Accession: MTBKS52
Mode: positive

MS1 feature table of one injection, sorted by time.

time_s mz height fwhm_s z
270 279.169 9.9e1 4 -
270 403.157 2.9e1 4 -
271 565.149 8.4e1 7 -
271 648.076 1.0e1 5 -
271 156.972 1.4e1 4 -
271 696.838 1.0e1 2 -
272 627.186 4.7e1 4 -
273 756.322 5.2e1 5 -
273 159.967 8.1e0 3 -
274 128.953 5.5e1 12 -
274 415.105 3.7e1 3 -
274 186.962 3.1e1 3 -
275 113.965 6.2e1 15 -
275 612.162 2.7e1 4 -
275 145.942 1.4e1 3 -
275 786.201 1.2e1 4 -
275 100.506 1.1e1 11 -
277 163.134 9.3e1 3 -
277 115.966 1.5e1 4 -
278 158.967 9.3e1 5 -
278 554.215 6.2e1 4 -
279 521.197 4.6e1 4 -
279 137.061 7.1e1 2 -
279 141.967 4.4e1 4 -
279 560.177 1.8e1 4 -
280 359.144 4.0e1 3 -
280 171.993 1.2e1 5 -
280 112.970 8.8e0 5 -
281 148.044 1.9e1 3 -
281 110.017 1.5e1 3 -
282 577.147 8.0e1 12 -
282 611.166 1.7e1 3 -
283 802.240 1.0e1 3 -
284 448.091 2.4e1 4 -
284 832.251 2.4e1 3 -
284 371.124 1.6e1 3 -
284 669.235 1.5e1 4 -
284 171.989 1.3e1 3 -
284 139.995 1.0e1 9 -
285 111.984 1.2e1 4 -
